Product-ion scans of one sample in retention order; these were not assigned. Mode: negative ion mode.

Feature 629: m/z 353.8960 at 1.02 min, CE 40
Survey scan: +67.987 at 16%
176.9672;0.63
183.8809;0.66
183.9151;0.80
215.0641;0.96
215.1199;1.00
229.1812;0.67

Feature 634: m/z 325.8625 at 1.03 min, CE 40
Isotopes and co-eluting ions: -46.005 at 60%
59.8335;0.33
62.4098;0.37
103.7956;0.33
215.5164;0.82
215.5646;0.48
221.4640;0.88
221.4878;0.84
279.8607;1.00
300.9856;0.50

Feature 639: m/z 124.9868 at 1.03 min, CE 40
62.3922;1.00
67.9902;0.73
79.5953;0.65
88.4360;0.65

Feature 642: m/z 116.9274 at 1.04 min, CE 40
60.9082;0.08
61.8802;0.09
86.2922;0.09
99.9256;0.17
116.9275;1.00

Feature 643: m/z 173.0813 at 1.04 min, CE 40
52.9945;0.02
61.9468;0.02
75.0075;0.23
99.9252;0.04
100.9451;0.04
100.9512;0.13
111.0805;0.14
115.9207;0.03
116.9464;0.19
127.8695;0.03
128.8770;0.97
128.9466;0.12
132.9905;0.03
144.9416;0.14
154.9464;1.00
173.0828;0.10

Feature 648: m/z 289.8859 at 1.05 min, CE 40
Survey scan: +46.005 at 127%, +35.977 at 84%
89.0047;0.33
103.9196;0.46
216.1560;0.59
240.2908;0.41
242.2027;0.33
243.8820;0.95
261.8939;1.00
289.8893;0.47

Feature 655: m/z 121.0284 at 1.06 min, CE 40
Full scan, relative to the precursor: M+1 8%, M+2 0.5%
55.2155;0.05
58.5008;0.05
61.4716;0.04
62.3620;0.05
87.4840;0.05
102.6846;0.04
104.1317;0.05
115.1944;0.05
121.0284;1.00

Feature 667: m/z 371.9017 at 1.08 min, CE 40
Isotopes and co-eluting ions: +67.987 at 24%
62.3966;0.18
71.4301;0.09
74.8825;0.12
76.3408;0.10
77.4582;0.11
85.8842;0.11
215.3293;0.30
215.3546;1.00
300.9965;0.41

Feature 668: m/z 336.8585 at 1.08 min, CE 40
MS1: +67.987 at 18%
102.9488;0.76
190.9342;0.63
221.0146;0.64
300.9982;1.00

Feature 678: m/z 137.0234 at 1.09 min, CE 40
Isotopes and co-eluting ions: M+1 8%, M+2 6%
58.4703;0.98
59.5978;0.93
85.8049;1.00
105.2055;0.96
109.6983;0.99
127.7256;0.98

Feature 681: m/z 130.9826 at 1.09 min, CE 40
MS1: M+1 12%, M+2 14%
50.0511;0.63
62.3712;0.86
71.0627;0.63
71.3395;0.60
100.1795;0.65
102.9882;1.00

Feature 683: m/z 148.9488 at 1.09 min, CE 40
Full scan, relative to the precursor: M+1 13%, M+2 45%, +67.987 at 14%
52.2599;0.77
62.3692;0.93
68.5882;0.87
78.8593;0.82
112.3423;0.79
142.0199;1.00

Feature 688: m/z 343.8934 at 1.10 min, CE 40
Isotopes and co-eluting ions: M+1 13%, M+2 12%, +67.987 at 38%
57.9537;0.19
103.9201;0.31
217.1153;1.00
217.1411;0.35
217.9026;0.33
236.0678;0.18
275.9050;0.92
300.9763;0.29
301.0098;0.20

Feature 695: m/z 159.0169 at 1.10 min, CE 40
70.9977;0.11
86.9926;0.21
102.9875;0.25
114.9876;0.33
130.9826;1.00

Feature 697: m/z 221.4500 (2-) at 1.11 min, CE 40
62.3801;0.15
68.4487;0.13
113.6636;0.15
123.8357;0.12
130.0193;0.12
152.9443;0.18
158.9225;0.18
162.1521;0.12
174.9198;0.12
184.8770;0.23
190.9989;0.12
192.9308;0.40
202.8882;0.19
203.8346;0.18
206.0235;0.23
216.6965;1.00
300.9845;0.31
373.6883;0.12

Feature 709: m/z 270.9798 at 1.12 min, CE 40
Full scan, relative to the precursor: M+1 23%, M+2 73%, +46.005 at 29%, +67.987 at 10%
114.9886;0.07
129.0034;0.82
130.9840;0.05
156.8948;0.06
156.9640;0.12
156.9985;1.00
158.9791;0.05
160.9782;0.04
188.9755;0.04
203.0059;0.07
214.8947;0.06
214.9916;0.08
216.7835;0.20
216.9715;0.09
226.8960;0.04
226.9901;0.15
242.9844;0.21
270.9792;0.62

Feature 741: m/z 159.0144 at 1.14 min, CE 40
70.9977;0.13
86.9926;0.22
102.9875;0.24
114.9875;0.43
130.9583;0.01
130.9826;1.00
131.9836;0.01

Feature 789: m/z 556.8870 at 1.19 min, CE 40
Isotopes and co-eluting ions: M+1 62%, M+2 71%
102.9879;0.15
114.9885;0.31
118.9107;0.10
130.9825;0.89
132.9811;0.21
146.9616;0.28
158.9775;1.00
160.9767;0.16
174.9575;0.30
216.9697;0.23
244.9669;0.29
272.9601;0.67
274.9617;0.35
288.9405;0.17
294.7188;0.10
300.9856;0.27
426.9241;0.16
515.7661;0.12

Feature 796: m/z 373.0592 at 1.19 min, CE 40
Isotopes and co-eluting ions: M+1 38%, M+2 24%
86.9935;0.06
102.9817;0.03
102.9886;0.09
114.9878;0.17
118.9661;0.04
130.9826;0.55
145.0986;0.05
146.9601;0.21
157.9955;0.08
158.9778;1.00
174.9555;0.39
203.0888;0.03
231.0829;0.14
259.0784;0.23
288.9367;0.33
300.9713;0.05
301.0111;0.05
373.0579;0.17

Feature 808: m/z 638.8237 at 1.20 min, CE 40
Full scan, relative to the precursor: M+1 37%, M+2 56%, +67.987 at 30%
66.9910;0.09
90.8629;0.11
158.8518;0.09
198.0689;0.09
215.8888;1.00
236.7716;0.09
244.2850;0.10
246.3067;0.09
300.9958;0.30
334.6582;0.09

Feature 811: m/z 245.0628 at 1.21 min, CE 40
70.9984;0.05
72.9958;0.06
86.9928;0.08
88.9901;0.10
102.9875;0.11
104.9852;0.15
114.9876;0.11
116.9850;0.15
130.9826;0.54
131.9857;0.03
132.9798;0.84
157.9957;0.06
158.9777;0.57
160.9776;1.00
216.9686;0.07
217.0702;0.06
217.2301;0.04
245.0636;0.08

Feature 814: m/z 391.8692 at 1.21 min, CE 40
62.4344;0.17
67.1965;0.07
78.7728;0.06
93.7163;0.06
99.8719;0.07
100.9449;0.07
105.2740;0.07
107.6155;0.07
213.7160;0.22
213.7408;1.00
300.9950;0.35

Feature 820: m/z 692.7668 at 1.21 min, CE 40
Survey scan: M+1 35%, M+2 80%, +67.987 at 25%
101.9857;0.07
158.8248;0.08
199.2342;0.09
214.2446;1.00
214.2702;0.14
231.0739;0.08
267.2143;0.09
300.9885;0.32
572.0330;0.09

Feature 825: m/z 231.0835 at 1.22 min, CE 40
60.0625;0.17
78.9585;0.68
96.9692;0.30
123.1560;0.18
145.0987;0.45
184.9512;0.31
216.0209;0.27
216.0419;1.00
216.0655;0.48

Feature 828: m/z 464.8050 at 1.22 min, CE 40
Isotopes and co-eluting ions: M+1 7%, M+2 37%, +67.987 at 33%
128.9302;0.01
128.9585;1.00
212.9205;0.13
214.9459;0.01
214.9706;0.08
296.8826;0.06
300.9902;0.03

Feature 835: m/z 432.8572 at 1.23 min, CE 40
112.9845;1.00
128.9590;0.07
140.9268;0.05
157.9512;0.05
159.1150;0.05
180.9738;0.12
192.8431;0.05
196.9479;0.05
264.9387;0.07
300.9950;0.29

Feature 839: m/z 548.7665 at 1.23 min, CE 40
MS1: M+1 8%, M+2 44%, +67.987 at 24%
128.9585;1.00
212.9203;0.15
296.8823;0.22
300.9889;0.05
329.0970;0.01

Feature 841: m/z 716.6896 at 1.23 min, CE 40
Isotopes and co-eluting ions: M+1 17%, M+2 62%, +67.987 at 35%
59.0581;0.16
120.9206;0.12
128.9503;0.21
128.9583;0.71
296.8853;0.23
300.9899;1.00
563.5010;0.13
710.5875;0.16
710.7064;0.29

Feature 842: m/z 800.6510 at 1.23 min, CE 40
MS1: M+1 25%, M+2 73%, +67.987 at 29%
89.0913;0.11
128.9597;0.24
206.8291;0.13
300.9920;1.00
405.3503;0.14
462.6684;0.12
492.8625;0.12
710.7531;0.13
710.8603;0.14

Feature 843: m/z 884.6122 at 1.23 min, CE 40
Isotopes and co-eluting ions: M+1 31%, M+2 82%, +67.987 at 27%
128.9595;0.38
141.1570;0.17
185.7811;0.17
196.9165;0.19
300.9885;1.00
421.4139;0.17
736.5909;0.20
754.6948;0.20

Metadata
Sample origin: Triticum aestivum
Acquired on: Thermo Q Exactive HF-X Orbitrap
Sample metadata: extract: 80% methanol; strain: Zhengmai 7698; method: negative polarity, C18; material: grain; cultivar: ZM7698; chromatography: Reversed phase; Thermo Hypersil GOLD C18 (100 x 2.1mm, 1.9um)
Title: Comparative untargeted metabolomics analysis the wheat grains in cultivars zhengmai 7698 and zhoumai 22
